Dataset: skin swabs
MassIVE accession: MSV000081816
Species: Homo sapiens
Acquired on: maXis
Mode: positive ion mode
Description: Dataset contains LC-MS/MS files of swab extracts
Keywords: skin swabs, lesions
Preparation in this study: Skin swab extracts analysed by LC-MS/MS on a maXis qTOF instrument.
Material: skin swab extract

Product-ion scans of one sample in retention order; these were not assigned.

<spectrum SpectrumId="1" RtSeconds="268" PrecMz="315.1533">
<mz>139.114 142.186 145.061 168.069 175.097 187.075 187.145 189.094 199.076 199.112 207.097 209.171 211.077 215.106 223.148 227.139 237.223 247.166 251.176 253.160 272.115 273.151 287.200 297.185 299.201 309.142 313.190 315.156</mz>
<intensity>201 258 238 212 247 999 144 270 221 158 198 218 301 184 175 178 166 192 281 301 181 218 190 152 307 333 192 838</intensity>
</spectrum>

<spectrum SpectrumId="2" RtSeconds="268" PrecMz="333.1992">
<mz>111.080 115.957 173.124 181.104 188.077 191.111 209.130 226.173 229.151 241.193 245.154 255.097 255.129 257.181 275.125 285.181 289.216 297.105 297.186 299.206 303.189 305.219 313.184 315.152 315.197 316.192 317.210 331.195</mz>
<intensity>295 190 288 190 230 186 318 308 251 234 227 251 210 190 217 518 207 295 281 274 190 224 244 999 725 278 427 515</intensity>
</spectrum>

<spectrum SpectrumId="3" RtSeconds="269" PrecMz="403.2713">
<mz>86.003 99.115 117.096 118.088 118.107 131.104 149.025 164.121 165.066 167.104 177.087 203.180 226.215 226.265 227.219 229.158 253.202 254.217 270.202 270.242 271.240 284.207 331.193 332.952 341.166 361.170 364.049 403.267</mz>
<intensity>35 35 44 51 42 46 36 53 30 45 40 50 999 65 174 44 33 87 29 311 42 32 47 32 30 37 51 62</intensity>
</spectrum>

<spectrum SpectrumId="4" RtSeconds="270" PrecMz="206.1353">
<mz>84.964 102.051 124.079 125.964 170.128 186.927 188.127 188.179 206.138</mz>
<intensity>60 89 47 40 55 36 169 11 999</intensity>
</spectrum>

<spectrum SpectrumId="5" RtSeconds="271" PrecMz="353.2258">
<mz>145.101 146.107 148.120 159.116 163.117 166.126 173.128 187.147 201.166 204.185 215.182 243.209 244.213 261.219 262.227 266.180 271.202 275.151 287.197 289.218 290.220 306.218 307.228 308.232 317.216 335.223 336.222 351.293</mz>
<intensity>80 55 60 125 68 81 87 206 49 98 49 634 51 333 105 53 416 70 68 560 149 68 408 136 130 999 238 77</intensity>
</spectrum>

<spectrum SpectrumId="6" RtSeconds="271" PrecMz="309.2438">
<mz>173.097 173.138 237.113 289.215 290.885 291.190 307.242</mz>
<intensity>500 507 319 999 333 862 789</intensity>
</spectrum>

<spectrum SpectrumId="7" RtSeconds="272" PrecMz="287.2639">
<mz>226.216 227.219 270.242 271.243</mz>
<intensity>999 145 133 19</intensity>
</spectrum>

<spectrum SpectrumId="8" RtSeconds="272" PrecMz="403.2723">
<mz>118.086 133.107 226.217 227.219 230.067 239.150 254.206 270.242 287.200 322.809 331.239 339.181 360.276 361.282 401.200</mz>
<intensity>220 40 999 140 32 31 34 60 19 37 33 41 30 39 28</intensity>
</spectrum>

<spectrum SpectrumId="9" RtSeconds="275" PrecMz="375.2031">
<mz>85.065 159.098 174.141 177.150 197.122 208.799 221.137 257.145 265.155 292.126 301.127 303.238 310.216 315.196 317.212 321.229 330.076 339.202 357.080 371.933 373.198</mz>
<intensity>509 311 604 335 341 191 371 173 335 377 287 299 263 466 682 281 556 461 311 527 999</intensity>
</spectrum>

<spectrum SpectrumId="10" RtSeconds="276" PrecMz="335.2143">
<mz>99.046 109.100 123.117 132.100 133.064 133.102 171.116 186.117 243.207 244.212 255.171 261.221 262.215 269.190 271.203 272.205 283.216 289.215 302.070 307.227 315.193 316.210 317.209 318.213 319.157 319.232 333.208 333.297</mz>
<intensity>122 139 134 130 140 156 121 153 125 134 124 247 124 240 999 307 136 330 143 424 150 142 368 174 150 122 273 127</intensity>
</spectrum>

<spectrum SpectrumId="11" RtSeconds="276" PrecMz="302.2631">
<mz>133.058 133.103 135.116 175.112 183.115 185.133 193.122 207.890 215.107 226.217 227.214 242.206 245.150 255.189 257.184 258.189 264.244 267.247 284.230 285.183 300.263</mz>
<intensity>246 170 215 233 218 252 129 47 186 999 244 168 160 136 142 144 191 199 176 202 220</intensity>
</spectrum>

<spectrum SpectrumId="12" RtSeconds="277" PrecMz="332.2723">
<mz>139.079 142.128 151.105 153.070 153.095 163.077 165.089 167.105 173.133 179.105 183.120 197.133 215.135 216.156 235.140 243.206 243.254 251.188 271.172 271.205 285.165 287.198 290.266 295.228 297.189 314.272 315.200 317.212</mz>
<intensity>633 490 658 577 540 484 422 670 999 440 422 559 478 521 484 484 664 478 602 428 521 614 633 682 540 515 931 757</intensity>
</spectrum>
